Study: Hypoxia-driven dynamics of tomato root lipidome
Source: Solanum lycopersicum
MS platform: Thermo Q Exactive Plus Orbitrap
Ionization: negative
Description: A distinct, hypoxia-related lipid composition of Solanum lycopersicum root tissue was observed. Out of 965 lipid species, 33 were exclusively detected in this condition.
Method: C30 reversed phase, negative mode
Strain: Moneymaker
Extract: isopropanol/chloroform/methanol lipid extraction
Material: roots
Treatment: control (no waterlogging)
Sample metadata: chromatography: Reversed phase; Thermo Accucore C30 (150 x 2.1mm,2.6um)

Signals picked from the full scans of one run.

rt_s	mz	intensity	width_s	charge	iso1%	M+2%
553	134.8936	2.7e5	2	-	-	-
553	100.9245	2.2e5	5	-	-	-
553	112.9459	1.2e5	2	-	-	-
553	158.9895	8.5e4	4	-	-	-
553	115.9151	6.9e4	9	-	-	-
553	158.9676	6.6e4	21	-	-	-
555	112.9449	1.4e5	10	-	-	-
555	115.8787	6.3e4	7	-	-	-
555	158.9086	5.6e4	9	-	-	-
555	142.9278	4.2e5	7	-	-	-
555	874.5451	6.0e4	23	1	39	-
556	112.9883	1.6e5	164	-	-	-
556	158.9813	6.1e4	14	-	-	-
557	159.0399	5.4e4	6	-	-	-
558	115.9153	6.2e4	10	-	-	-
558	113.0230	1.8e5	7	-	-	-
558	112.9802	1.6e5	7	-	-	-
559	114.9885	1.0e5	154	-	-	-
559	127.0387	5.5e4	4	-	-	-
560	840.5019	6.4e4	6	-	-	-
561	158.9897	8.7e4	11	-	-	-
561	112.9803	1.5e5	11	-	-	-
561	803.1970	1.2e5	5	1	72	56
564	633.4372	1.1e5	9	-	-	-
564	477.3949	1.6e5	7	1	31	5
565	149.9357	3.3e5	5	-	-	-
566	117.0544	5.4e4	213	-	-	-
566	113.0233	1.6e5	3	-	-	-
566	638.4404	1.0e5	14	1	33	-
567	112.9805	1.5e5	8	-	-	-
567	158.9897	7.8e4	2	-	-	-
571	146.9222	1.3e5	22	-	-	-
572	149.9357	3.4e5	8	-	-	-
572	248.9603	1.3e5	16	-	-	-
572	839.4983	1.9e5	6	1	48	16
572	112.9443	9.0e4	4	-	-	-
573	113.0228	1.5e5	3	-	-	-
575	817.4876	1.9e5	6	1	50	12
575	100.9245	1.5e5	12	-	-	-
575	113.9248	3.4e5	12	-	-	-
575	130.9277	1.4e5	5	-	-	-
575	109.0663	1.3e5	6	-	-	-
575	109.1778	7.2e4	7	-	-	-
576	112.9456	1.1e5	6	-	-	-
577	134.8933	3.4e5	5	-	-	-
578	115.9150	5.6e4	12	-	-	-
579	158.9896	7.4e4	7	-	-	-
580	608.3935	9.3e4	12	1	38	-
580	101.9227	5.8e4	23	-	-	-
581	142.9278	3.5e5	7	-	-	-
581	256.9062	8.7e4	10	-	-	-
581	691.4343	8.0e4	30	1	53	-
581	188.8869	7.6e4	12	-	-	-
582	113.0228	1.5e5	7	-	-	-
582	201.8584	7.2e4	10	-	-	-
582	184.8889	6.5e4	13	-	-	-
582	115.9595	5.7e4	3	-	-	-
582	222.8777	4.4e5	11	-	-	-
582	550.3879	4.0e5	9	1	29	7
582	113.9248	3.9e5	9	-	-	-
582	200.8582	3.3e5	10	-	-	-
582	621.4372	3.2e5	13	-	-	-
582	220.8770	2.8e5	12	-	-	-
582	216.8791	2.3e5	12	-	-	-
582	136.8904	1.9e5	8	-	-	-
582	224.8798	1.8e5	11	-	-	-
582	221.8783	1.7e5	12	-	-	-
582	190.8875	1.2e5	12	-	-	-
582	336.8556	1.1e5	10	-	-	-
582	187.8880	8.0e4	11	-	-	-
582	838.4334	7.9e4	4	1	45	29
582	160.8916	6.4e4	47	-	-	-
582	330.8569	6.0e4	10	-	-	-
582	189.8882	5.7e4	9	-	-	-
583	219.8781	2.7e5	12	-	-	-
583	259.9006	2.1e5	10	1	10	-
583	218.8774	1.5e5	12	-	-	-
583	130.9277	1.4e5	8	-	-	-
583	334.8547	7.4e4	10	-	-	-
583	333.8559	7.3e4	10	-	-	-
583	135.8936	6.2e4	9	-	-	-
584	622.4406	1.3e5	13	1	24	-
584	780.4821	6.4e4	8	1	51	-
585	134.8934	4.0e5	4	-	-	-
586	113.9248	3.2e5	4	-	-	-
586	806.4977	1.4e5	5	1	51	12
586	146.9222	1.0e5	10	-	-	-
586	791.4948	1.0e5	9	1	44	-
586	158.9897	9.5e4	8	-	-	-
587	145.0494	1.9e5	573	-	-	-
589	129.0544	8.8e4	246	-	-	-
589	113.0228	1.6e5	3	-	-	-
590	158.9675	5.7e4	11	-	-	-
590	112.9800	1.5e5	14	-	-	-
590	112.9460	1.3e5	6	-	-	-
590	231.9313	1.3e5	83	-	-	-
591	113.9248	3.5e5	4	-	-	-
591	810.5292	9.9e4	10	1	50	17
592	127.0387	6.6e4	33	-	-	-
593	112.9805	1.5e5	12	-	-	-
594	789.5158	9.1e4	6	1	48	-
595	113.0232	1.7e5	6	-	-	-
596	146.9206	2.1e5	33	-	-	-
596	784.5136	6.6e4	6	1	38	-
596	843.5030	5.7e4	7	1	41	-
597	772.5137	2.6e5	7	1	47	13
597	118.9228	3.5e5	6	-	-	-
597	101.9323	2.4e5	29	-	-	-
597	303.8984	2.0e5	27	-	-	-
597	199.8503	1.4e5	26	-	-	-
597	160.9344	9.7e4	28	-	-	-
597	144.9282	6.4e4	31	-	-	-
597	128.9272	5.9e4	11	-	-	-
597	158.9811	5.8e4	23	-	-	-
598	117.9177	3.0e5	11	-	-	-
598	100.9245	2.0e5	10	-	-	-
598	342.8550	9.5e4	29	-	-	-
598	162.8923	9.4e4	32	-	-	-
598	210.9158	9.3e4	42	-	-	-
598	261.9141	6.2e4	11	-	-	-
598	206.9721	5.5e4	31	-	-	-
599	134.8937	2.4e5	4	-	-	-
599	134.9205	1.0e5	47	-	-	-
600	114.9327	2.5e5	24	-	-	-
600	112.9803	1.5e5	11	-	-	-
600	144.9162	6.0e4	11	-	-	-
600	158.9676	5.3e4	10	-	-	-
600	131.9143	1.8e5	30	-	-	-
600	130.9277	1.6e5	18	-	-	-
600	805.4872	9.0e4	6	1	54	-
600	115.9152	6.9e4	16	-	-	-
600	159.8928	6.1e4	34	-	-	-
601	113.0227	1.5e5	6	-	-	-
602	729.4716	1.1e5	9	-	-	-
602	767.4871	4.2e5	7	1	48	14
602	112.9463	1.0e5	7	-	-	-
603	256.9062	8.6e4	26	-	-	-
604	118.9228	4.0e5	20	-	-	-
604	764.4874	3.5e5	6	1	48	12
604	117.9177	2.9e5	12	-	-	-
604	114.9327	2.5e5	10	-	-	-
604	101.9323	2.5e5	8	-	-	-
604	100.9245	2.3e5	5	-	-	-
604	118.9351	8.3e4	47	-	-	-
604	260.8990	5.4e4	24	-	-	-
605	115.9607	5.4e4	6	-	-	-
605	130.9277	1.8e5	15	-	-	-
606	341.8572	6.8e4	30	-	-	-
606	144.9169	5.8e4	17	-	-	-
607	142.9278	4.3e5	15	1	3	-
607	213.9101	1.6e5	42	-	-	-
607	824.5451	1.4e5	8	1	48	14
607	112.9449	1.4e5	7	-	-	-
607	257.9084	1.1e5	31	-	-	-
607	115.8785	6.3e4	10	-	-	-
607	127.0387	5.7e4	17	-	-	-
607	156.8938	5.6e4	31	-	-	-
609	798.5293	3.5e5	15	1	50	13
610	131.9144	1.8e5	17	-	-	-
610	921.5986	1.1e5	16	-	-	-
610	778.5029	6.4e4	8	1	61	-
611	112.9801	1.4e5	10	-	-	-
611	115.9151	6.5e4	13	-	-	-
611	128.0340	5.6e4	252	-	-	-
612	121.0281	1.3e5	27	-	-	-
612	101.9323	2.6e5	10	1	8	-
612	113.0230	1.8e5	3	-	-	-
612	722.4770	1.7e5	14	1	46	-
612	115.9594	6.3e4	23	-	-	-
613	160.9173	1.6e5	46	-	-	-
613	112.9875	1.4e5	38	-	-	-
613	158.9897	1.0e5	36	-	-	-
613	115.9155	6.8e4	12	-	-	-
613	567.3902	6.7e4	8	1	52	-
614	112.9805	1.6e5	13	-	-	-
614	101.9400	8.7e4	49	-	-	-
614	158.9677	6.1e4	21	-	-	-
614	180.9724	5.6e4	32	-	-	-
614	114.9327	2.4e5	8	-	-	-
614	729.4711	9.2e4	9	1	44	-
614	752.5242	7.5e4	6	1	50	-
614	144.9166	5.9e4	18	-	-	-
615	117.9177	2.8e5	4	-	-	-
615	112.9463	1.1e5	8	-	-	-
615	102.9305	7.2e4	15	-	-	-
615	793.5116	6.5e4	13	-	-	-
615	115.9152	6.4e4	9	-	-	-
615	957.5794	5.9e4	12	1	63	-
616	118.9255	1.3e5	8	-	-	-
616	160.9782	1.1e5	47	-	-	-
616	159.0389	5.6e4	27	-	-	-
617	815.4987	2.5e5	7	1	52	13
617	201.8584	6.7e4	26	-	-	-
617	113.9249	4.1e5	5	-	-	-
617	652.4562	1.9e5	14	1	40	-
617	696.4614	6.1e4	6	1	42	-
618	112.9448	1.4e5	6	-	-	-
618	841.5131	1.2e5	6	1	50	21
618	158.9686	5.6e4	13	-	-	-
619	684.4612	2.0e5	7	1	39	10
